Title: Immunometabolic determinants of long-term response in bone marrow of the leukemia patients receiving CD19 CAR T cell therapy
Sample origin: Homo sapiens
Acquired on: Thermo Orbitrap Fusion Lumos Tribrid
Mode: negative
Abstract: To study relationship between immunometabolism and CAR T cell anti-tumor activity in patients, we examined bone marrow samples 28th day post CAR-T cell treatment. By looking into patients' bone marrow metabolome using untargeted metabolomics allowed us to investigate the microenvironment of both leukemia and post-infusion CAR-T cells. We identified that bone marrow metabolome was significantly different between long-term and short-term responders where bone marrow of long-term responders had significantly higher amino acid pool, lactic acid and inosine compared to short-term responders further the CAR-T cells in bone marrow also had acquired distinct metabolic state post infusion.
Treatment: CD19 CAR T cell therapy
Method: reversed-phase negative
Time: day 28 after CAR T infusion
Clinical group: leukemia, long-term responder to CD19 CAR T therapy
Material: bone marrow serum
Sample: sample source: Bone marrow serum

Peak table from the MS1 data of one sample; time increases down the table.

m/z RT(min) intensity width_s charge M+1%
183.835 1.07 2.3e5 5 - -
688.885 1.07 2.3e5 3 - -
232.047 1.07 2.3e5 2 - -
368.909 1.07 2.2e5 3 - -
301.926 1.07 2.2e5 2 - -
242.080 1.08 1.3e6 3 - -
179.056 1.08 8.2e5 5 - -
292.073 1.08 7.7e5 3 - -
330.950 1.08 6.1e5 4 - -
332.948 1.08 5.7e5 4 - -
217.017 1.08 4.8e5 3 - -
181.072 1.08 4.2e5 3 - -
267.944 1.08 3.3e5 2 - -
312.937 1.08 3.2e5 4 - -
225.062 1.08 3.1e5 3 - -
178.858 1.08 2.9e5 3 - -
294.070 1.08 2.7e5 2 - -
403.037 1.08 2.6e5 2 - -
113.025 1.08 2.3e5 4 - -
221.864 1.09 1.0e6 4 - -
219.867 1.09 9.8e5 4 - -
195.052 1.09 8.9e5 4 - -
223.861 1.09 3.1e5 3 - -
175.073 1.09 2.8e5 2 - -
307.115 1.10 1.2e6 3 1 14
203.799 1.10 8.4e5 14 - -
365.074 1.10 8.0e5 3 1 12
250.094 1.10 3.9e5 3 - -
308.052 1.10 3.6e5 3 - -
423.033 1.10 3.1e5 3 - -
165.041 1.10 2.6e5 4 - -
187.073 1.10 2.2e5 3 - -
181.839 1.11 1.1e6 13 - -
156.926 1.11 2.5e5 18 - -
368.060 1.11 2.1e5 3 - -
241.758 1.12 1.0e6 11 - -
377.086 1.12 3.9e5 4 - -
159.879 1.12 3.4e5 14 - -
161.876 1.12 2.5e5 9 - -
141.868 1.12 2.3e5 14 - -
245.753 1.12 2.0e5 8 - -
192.989 1.13 8.3e5 4 - -
243.756 1.13 7.5e5 11 - -
194.987 1.13 3.0e5 4 - -
132.901 1.14 7.4e5 11 - -
239.761 1.14 5.3e5 11 - -
203.844 1.14 4.0e5 19 - -
199.814 1.14 2.4e5 14 - -
274.105 1.15 9.7e5 4 1 9
112.986 1.15 8.8e5 5 - -
127.870 1.15 7.3e5 16 - -
163.847 1.15 7.2e5 19 - -
154.929 1.15 6.2e5 18 - -
296.087 1.15 4.7e5 4 - -
211.831 1.15 2.7e5 13 - -
160.062 1.15 2.3e5 2 - -
354.046 1.15 2.2e5 3 - -
209.809 1.17 1.0e6 8 - -
176.837 1.17 7.7e5 9 - -
539.140 1.17 4.2e5 4 1 21
173.843 1.17 2.6e5 10 - -
175.840 1.17 2.3e5 9 - -
191.057 1.18 6.0e5 3 - -
162.978 1.18 4.3e5 3 - -
105.020 1.18 3.8e5 3 - -
316.708 1.18 2.6e5 8 - -
211.806 1.18 5.1e5 8 - -
154.869 1.18 3.7e5 11 - -
308.100 1.18 2.5e5 6 - -
156.866 1.18 2.3e5 10 - -
149.046 1.19 4.8e5 4 - -
196.843 1.19 2.6e5 3 - -
177.041 1.19 2.6e5 4 - -
173.094 1.21 5.3e5 3 - -
197.817 1.21 5.1e5 14 - -
195.820 1.21 3.9e5 14 - -
164.840 1.23 3.9e5 12 - -
227.104 1.23 3.1e5 3 - -
154.899 1.23 2.5e5 18 - -
166.836 1.25 2.5e5 9 - -
144.870 1.25 2.0e5 12 - -
152.880 1.26 3.4e5 10 - -
162.842 1.26 3.3e5 5 - -
154.877 1.26 2.1e5 12 - -
180.876 1.27 7.6e5 10 - -
632.206 1.27 7.3e5 3 1 28
176.884 1.27 3.0e5 8 - -
343.996 1.27 2.8e5 4 - -
396.116 1.27 2.8e5 3 - -
290.089 1.27 2.2e5 4 - -
178.879 1.28 9.4e5 12 - -
144.067 1.28 7.9e5 3 1 7
300.040 1.28 3.4e5 4 - -
413.651 1.28 2.9e5 4 - -
411.654 1.28 2.8e5 4 - -
174.887 1.28 6.0e5 8 - -
276.960 1.28 2.1e5 7 - -
190.905 1.30 4.1e5 5 - -
151.007 1.30 4.0e5 4 - -
176.994 1.30 3.9e5 5 - -
